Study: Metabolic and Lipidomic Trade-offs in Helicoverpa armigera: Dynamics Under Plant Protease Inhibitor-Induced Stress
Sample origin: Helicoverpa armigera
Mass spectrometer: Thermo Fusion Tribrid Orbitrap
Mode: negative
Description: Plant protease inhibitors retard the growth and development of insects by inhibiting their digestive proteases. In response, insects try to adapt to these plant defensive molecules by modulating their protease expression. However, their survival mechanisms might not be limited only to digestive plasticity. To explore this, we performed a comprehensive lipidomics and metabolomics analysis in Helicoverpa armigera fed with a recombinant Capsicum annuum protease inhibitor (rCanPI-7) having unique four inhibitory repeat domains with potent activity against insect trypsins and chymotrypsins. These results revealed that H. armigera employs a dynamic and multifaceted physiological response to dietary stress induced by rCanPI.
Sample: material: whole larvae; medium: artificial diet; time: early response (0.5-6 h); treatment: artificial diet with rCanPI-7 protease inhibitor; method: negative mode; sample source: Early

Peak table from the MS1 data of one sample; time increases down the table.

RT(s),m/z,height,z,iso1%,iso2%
75,469.3175,1.7e4,-,-,-
75,535.3132,1.7e4,-,-,-
75,507.2479,1.5e4,-,-,-
75,437.2545,1.4e4,-,-,-
75,577.1561,9.5e3,-,-,-
75,396.2003,9.3e3,-,-,-
77,411.1483,4.5e4,-,-,-
77,456.1458,4.4e4,1,27,-
77,394.1453,2.4e4,-,-,-
77,685.2610,2.2e4,-,-,-
77,575.2353,1.6e4,-,-,-
77,813.2104,1.6e4,-,-,-
77,509.1683,1.2e4,-,-,-
77,865.2234,1.0e4,-,-,-
77,484.2686,9.1e3,-,-,-
78,623.4532,5.9e4,1,41,-
78,729.2489,4.5e4,1,43,-
78,559.2615,4.5e4,-,-,-
78,357.2282,3.0e4,-,-,-
78,363.2540,3.0e4,-,-,-
78,459.2633,2.4e4,-,-,-
78,333.1352,2.2e4,-,-,-
78,745.2226,1.8e4,-,-,-
78,564.2345,1.5e4,-,-,-
78,556.2086,1.4e4,-,-,-
78,481.2455,1.4e4,-,-,-
78,678.2903,1.4e4,-,-,-
78,440.1507,1.3e4,-,-,-
78,1187.5538,1.3e4,-,-,-
78,309.1535,1.3e4,-,-,-
78,1017.5673,1.2e4,-,-,-
78,254.1762,1.2e4,-,-,-
78,643.2229,1.2e4,-,-,-
78,927.4857,9.5e3,-,-,-
80,474.2628,8.3e4,1,29,-
80,540.2347,7.7e4,1,26,-
80,312.0681,5.8e4,-,-,-
80,347.1994,5.6e4,1,21,30
80,311.2137,4.2e4,1,20,-
80,410.1404,4.2e4,-,-,-
80,608.2221,3.7e4,1,38,-
80,311.2346,3.6e4,-,-,-
80,311.2151,2.8e4,1,31,87
80,579.3946,2.4e4,-,-,-
80,423.2747,2.2e4,-,-,-
80,699.4252,2.2e4,-,-,-
80,288.2261,2.0e4,-,-,-
80,797.2365,1.9e4,-,-,-
80,627.2488,1.9e4,-,-,-
80,676.2095,1.8e4,-,-,-
80,424.2471,1.7e4,-,-,-
80,645.4352,1.6e4,-,-,-
80,371.2802,1.5e4,-,-,-
80,523.3196,1.4e4,1,50,-
80,651.2324,1.4e4,-,-,-
80,409.2709,1.3e4,-,-,-
80,313.2609,1.3e4,-,-,-
80,523.2115,1.3e4,-,-,-
80,341.2333,1.2e4,-,-,-
80,321.0626,1.1e4,-,-,-
80,624.1960,1.0e4,-,-,-
80,678.2377,9.9e3,-,-,-
80,695.2368,9.6e3,-,-,-
80,593.3097,9.3e3,-,-,-
82,661.2765,8.3e4,1,29,12
82,647.4511,5.3e4,1,40,-
82,510.2839,4.7e4,1,21,-
82,384.2755,4.7e4,1,32,-
82,396.1609,3.5e4,-,-,-
82,422.2315,3.2e4,-,-,-
82,468.2369,2.2e4,1,32,-
82,702.4708,1.9e4,-,-,-
82,929.5008,1.4e4,-,-,-
82,737.5334,1.4e4,-,-,-
82,436.2819,1.4e4,-,-,-
82,759.5147,1.3e4,-,-,-
82,498.2531,1.1e4,-,-,-
82,471.2591,9.4e3,-,-,-
82,311.5984,9.3e3,-,-,-
82,555.2578,9.0e3,-,-,-
84,435.2963,6.6e4,1,25,-
84,704.4864,6.2e4,1,50,-
84,397.1997,6.1e4,1,19,-
84,425.2664,5.1e4,1,26,-
84,532.2684,4.1e4,1,25,-
84,382.2599,3.8e4,1,26,-
84,398.2549,3.5e4,1,21,-
84,376.2342,3.0e4,-,-,-
84,611.3991,2.9e4,1,40,-
84,473.2214,2.3e4,-,-,-
84,525.3345,2.1e4,-,-,-
84,586.2403,2.1e4,-,-,-
84,426.2166,2.0e4,-,-,-
84,607.4222,1.9e4,-,-,-
84,314.2301,1.9e4,-,-,-
84,581.2735,1.8e4,-,-,-
84,854.4812,1.7e4,1,49,-
84,441.1810,1.6e4,-,-,-
84,573.2450,1.5e4,-,-,-
84,715.4391,1.4e4,-,-,-
84,311.2377,1.4e4,-,-,-
84,490.2901,1.3e4,-,-,-
84,437.2671,1.3e4,-,-,-
84,453.2356,1.1e4,-,-,-
84,633.3809,1.1e4,-,-,-
84,454.3257,1.0e4,-,-,-
84,439.1664,9.9e3,-,-,-
84,876.4627,9.7e3,-,-,-
84,468.3081,9.6e3,-,-,-
85,413.1640,6.3e4,1,16,-
85,412.1561,5.3e4,-,-,-
85,313.2513,4.5e4,-,-,-
85,371.1970,4.4e4,1,21,34
85,465.1872,3.7e4,1,21,-
85,365.1404,3.4e4,1,24,-
85,533.1749,2.8e4,1,27,-
85,443.1963,2.6e4,-,-,-
85,398.2160,2.5e4,-,-,-
85,717.4544,2.3e4,1,43,-
85,313.2558,2.2e4,-,-,-
85,579.1716,1.8e4,-,-,-
85,495.2038,1.4e4,-,-,-
85,359.2439,1.4e4,-,-,-
85,549.2743,1.4e4,-,-,-
85,450.2976,1.3e4,-,-,-
85,339.2288,1.1e4,-,-,-
85,345.2102,1.1e4,-,-,-
85,433.1277,1.1e4,-,-,-
85,480.2367,1.1e4,-,-,-
85,785.4416,1.1e4,-,-,-
85,411.2154,1.1e4,-,-,-
85,665.4402,9.9e3,-,-,-
85,479.3016,9.6e3,-,-,-
85,345.1837,9.1e3,-,-,-
85,452.2867,9.0e3,-,-,-
87,517.2009,7.9e4,1,25,-
87,391.2619,7.1e4,1,21,-
87,267.1966,3.9e4,1,15,-
87,272.0358,3.4e4,-,-,-
87,458.1615,2.6e4,-,-,-
87,511.1841,2.3e4,-,-,-
87,301.2383,2.3e4,-,-,-
87,601.1626,2.1e4,-,-,-
87,439.1845,1.8e4,-,-,-
87,641.4642,1.5e4,-,-,-
87,669.1498,1.4e4,-,-,-
87,454.1301,1.4e4,-,-,-
87,507.1718,1.3e4,-,-,-
87,391.2256,1.3e4,-,-,-
87,647.1590,1.2e4,-,-,-
87,433.1974,1.1e4,-,-,-
87,558.2773,9.6e3,-,-,-
87,419.2300,9.5e3,-,-,-
87,306.9193,9.4e3,-,-,-
89,472.2470,3.5e4,1,30,-
89,585.1886,3.4e4,1,24,-
89,451.2703,3.2e4,-,-,-
89,560.2995,2.9e4,-,-,-
89,502.2577,2.6e4,-,-,-
89,653.1760,2.1e4,-,-,-
89,506.2518,1.5e4,-,-,-
89,487.2468,1.2e4,-,-,-
89,394.2962,1.0e4,-,-,-
89,442.1665,1.0e4,-,-,-
89,529.2475,1.0e4,-,-,-
91,405.2412,7.5e4,1,23,29
91,413.2545,4.9e4,1,28,-
91,248.9605,3.6e4,-,-,-
91,516.2733,3.0e4,1,25,-
91,394.8909,2.4e4,-,-,-
91,604.2878,2.3e4,-,-,-
91,446.9059,2.2e4,-,-,-
91,468.8967,2.1e4,-,-,-
91,242.9435,1.5e4,-,-,-
91,536.8843,1.4e4,-,-,-
91,462.8792,1.2e4,-,-,-
91,590.3105,1.2e4,-,-,-
91,604.8713,1.2e4,-,-,-
91,495.2935,1.1e4,-,-,-
91,721.1635,1.1e4,-,-,-
91,588.8983,1.1e4,-,-,-
91,737.1376,1.0e4,-,-,-
91,430.2447,9.4e3,-,-,-
93,582.3417,7.7e4,1,26,-
93,448.2470,7.4e4,1,25,-
93,316.9473,4.8e4,-,-,-
93,317.2120,4.4e4,1,22,-
93,384.9353,4.2e4,-,-,-
93,378.9184,3.2e4,-,-,-
93,403.2257,3.2e4,1,24,30
93,452.9227,3.0e4,-,-,-
93,386.2912,2.8e4,-,-,-
93,310.9316,2.0e4,-,-,-
93,520.9101,1.9e4,-,-,-
93,516.2346,1.8e4,-,-,-
93,514.8935,1.7e4,-,-,-
93,481.3172,1.5e4,-,-,-
93,268.7791,1.5e4,-,-,-
93,270.7790,1.4e4,-,-,-
93,530.8671,1.3e4,-,-,-
93,376.2623,1.1e4,-,-,-
93,584.2225,9.9e3,-,-,-
94,269.2123,6.5e4,1,20,-
94,619.2895,5.7e4,1,33,-
94,493.2900,5.6e4,-,-,-
94,431.2206,4.5e4,1,21,-
94,275.1687,4.4e4,1,16,-
94,256.1919,3.4e4,-,-,-
94,561.2772,1.9e4,-,-,-
94,432.2603,1.5e4,-,-,-
94,275.2017,1.3e4,-,-,-
94,403.0656,1.1e4,-,-,-
94,450.2626,1.1e4,-,-,-
96,799.2522,8.5e4,-,-,-
96,679.2508,4.7e4,-,-,-
96,427.3177,4.1e4,1,26,-
96,747.2384,3.9e4,-,-,-
96,379.1562,3.6e4,1,19,-
96,595.2549,3.5e4,-,-,-
96,653.2480,3.3e4,-,-,-
96,815.2263,2.7e4,-,-,-
96,725.2478,2.7e4,-,-,-
96,557.2730,2.1e4,-,-,-
96,695.2161,1.5e4,-,-,-
96,447.1437,1.2e4,-,-,-
96,693.2571,9.6e3,-,-,-
96,323.2228,9.0e3,-,-,-
96,461.3125,8.9e3,-,-,-
98,1191.5855,6.7e4,1,65,-
98,599.2990,2.1e4,-,-,-
98,636.3163,2.0e4,-,-,-
98,438.2634,1.9e4,-,-,-
100,680.3061,5.6e4,1,37,-
100,1160.5293,4.3e4,-,-,-
100,1138.5468,4.1e4,1,83,-
100,461.2800,3.7e4,-,-,-
100,313.1757,2.3e4,-,-,-
100,625.4148,2.1e4,-,-,-
100,481.2567,1.9e4,-,-,-
100,339.2542,1.7e4,-,-,-
100,907.4662,1.5e4,-,-,-
100,637.4326,1.1e4,-,-,-
100,461.2545,1.1e4,-,-,-
101,544.2677,3.7e4,-,-,-
101,488.2977,3.3e4,-,-,-
101,1043.5518,1.9e4,-,-,-
101,692.2733,1.9e4,-,-,-
101,1101.4755,1.7e4,-,-,-
101,650.2966,1.6e4,-,-,-
103,1059.5681,7.5e4,1,54,30
103,1041.5445,6.8e4,-,-,-
103,595.3186,5.9e4,-,-,-
103,502.2941,5.4e4,1,41,-
103,1079.6333,5.0e4,1,50,-
103,562.3421,4.9e4,-,-,-
103,552.2870,4.4e4,1,34,32
103,474.2901,4.4e4,-,-,-
103,1092.5417,4.4e4,-,-,-
103,1127.5555,3.3e4,1,55,-
103,520.2988,3.3e4,-,-,-
103,595.3271,3.2e4,-,-,-
103,629.3333,3.0e4,-,-,-
103,1040.5065,2.9e4,1,52,-
103,832.4454,2.2e4,-,-,-
103,574.1877,2.2e4,-,-,-
103,521.2926,2.1e4,-,-,-
103,520.2327,1.6e4,-,-,-
103,1064.5304,1.5e4,-,-,-
103,579.2856,1.3e4,-,-,-
103,594.3088,1.1e4,-,-,-
103,482.2529,9.8e3,-,-,-
103,635.4167,9.7e3,-,-,-
103,595.3432,9.5e3,-,-,-
103,816.3811,9.2e3,-,-,-
105,1112.6068,8.0e4,-,-,-
105,1017.5213,7.8e4,1,53,-
105,353.2005,7.7e4,-,-,-
105,558.2248,7.1e4,1,26,-
105,698.2905,5.1e4,-,-,-
105,971.5157,4.8e4,1,59,-
105,331.2046,3.5e4,-,-,-
105,417.2860,3.4e4,1,31,-
105,786.4402,2.6e4,1,48,-
105,408.3122,2.5e4,-,-,-
105,576.2957,2.2e4,-,-,-
105,586.2910,1.8e4,-,-,-
105,1094.5494,1.7e4,-,-,-
105,619.1858,1.6e4,-,-,-
105,523.8110,1.5e4,-,-,-
105,471.2107,1.4e4,-,-,-
105,588.2436,1.4e4,-,-,-
105,566.2485,1.4e4,-,-,-
105,714.2647,1.3e4,-,-,-
105,812.5459,1.3e4,-,-,-
105,477.3460,1.3e4,-,-,-
105,572.2409,1.2e4,-,-,-
105,652.3115,1.2e4,-,-,-
105,283.2642,9.9e3,-,-,-
106,474.2376,4.6e4,1,37,-
106,627.4312,3.5e4,-,-,-
106,475.2444,3.2e4,-,-,-
106,1161.5328,2.1e4,-,-,-
106,315.2651,1.9e4,-,-,-
106,629.5003,1.4e4,-,-,-
106,439.2838,1.3e4,-,-,-
106,1033.4909,1.2e4,-,-,-
106,688.1815,1.1e4,-,-,-
106,295.2170,1.0e4,-,-,-
106,620.2743,9.8e3,-,-,-
106,333.2017,9.6e3,-,-,-
108,520.2462,7.7e4,1,25,-
108,588.2562,6.7e4,1,35,-
108,424.2467,6.5e4,1,33,-
108,520.2505,6.4e4,-,-,-
108,604.2206,5.9e4,1,34,-
108,378.2499,5.1e4,-,-,-
108,645.3050,5.0e4,1,48,-
108,631.5163,4.0e4,-,-,-
108,1042.5480,3.9e4,-,-,-
108,277.2174,3.8e4,-,-,-
108,1063.5273,3.3e4,-,-,-
108,880.5478,2.8e4,-,-,-
108,468.2725,2.4e4,-,-,-
108,620.1929,2.0e4,1,60,-
108,405.2640,1.9e4,-,-,-
108,580.2881,1.9e4,-,-,-
108,572.2299,1.6e4,-,-,-
108,941.5649,1.5e4,-,-,-
108,611.4896,1.5e4,-,-,-
108,236.1054,1.4e4,-,-,-
108,1055.4769,1.4e4,-,-,-
108,282.2075,1.3e4,-,-,-
108,311.1862,1.3e4,-,-,-
108,627.2143,1.3e4,-,-,-
108,926.5528,1.1e4,-,-,-
110,524.2988,6.3e4,1,24,-
110,383.2417,5.5e4,1,22,-
110,397.2266,3.8e4,-,-,-
110,544.2561,3.2e4,-,-,-
110,453.3224,3.0e4,-,-,-
110,1107.4901,2.7e4,1,53,-
110,418.2559,2.6e4,-,-,-
110,876.5363,2.2e4,-,-,-
110,400.2705,2.2e4,-,-,-
110,483.3330,1.7e4,-,-,-
110,667.4372,1.6e4,-,-,-
110,415.1798,1.4e4,-,-,-
110,673.2123,1.1e4,-,-,-
110,436.2469,1.0e4,-,-,-
110,812.5081,1.0e4,-,-,-
110,656.2305,9.9e3,-,-,-
110,1175.4775,9.0e3,-,-,-
112,550.3156,9.3e4,1,32,-
112,830.5314,5.6e4,1,52,-
112,462.2632,5.4e4,-,-,-
112,270.2076,5.0e4,1,19,-
112,1039.5028,4.8e4,-,-,-
112,441.2530,4.0e4,1,21,-
112,391.2371,2.8e4,-,-,-
112,740.1962,2.5e4,-,-,-
112,445.2600,1.5e4,-,-,-
112,500.1841,1.5e4,-,-,-
112,982.5436,1.3e4,1,76,-
112,872.5783,1.3e4,-,-,-
112,559.2406,1.3e4,-,-,-
112,451.2295,1.1e4,-,-,-
112,362.8754,1.1e4,-,-,-
113,421.2269,3.3e4,-,-,-
113,473.2652,2.4e4,-,-,-
113,532.2217,2.4e4,1,27,-
113,493.2570,2.0e4,-,-,-
113,356.2580,1.7e4,-,-,-
113,920.5008,1.4e4,-,-,-
113,852.5126,1.4e4,-,-,-
113,299.2592,1.2e4,-,-,-
113,507.2509,1.2e4,-,-,-
113,548.2635,1.1e4,-,-,-
115,423.2477,9.2e4,-,-,-
115,575.2604,4.1e4,1,31,-
115,626.2120,3.8e4,-,-,-
115,491.2349,2.6e4,-,-,-
115,600.2086,2.3e4,1,30,-
115,766.2787,2.1e4,1,42,-
115,583.2889,1.9e4,-,-,-
115,668.1966,1.5e4,-,-,-
115,590.3104,1.4e4,-,-,-
115,355.2733,1.4e4,-,-,-
115,433.2811,1.2e4,-,-,-
115,485.2179,1.2e4,-,-,-
115,485.2794,1.1e4,-,-,-
115,283.2279,1.0e4,-,-,-
115,867.2395,9.9e3,-,-,-
115,397.2709,9.4e3,-,-,-
117,271.2279,5.7e4,1,19,-
117,746.2130,4.9e4,1,30,-
117,672.2084,3.7e4,-,-,-
117,562.2811,3.6e4,1,31,-
117,747.3746,1.8e4,-,-,-
117,578.2265,1.6e4,-,-,-
117,762.1869,1.6e4,-,-,-
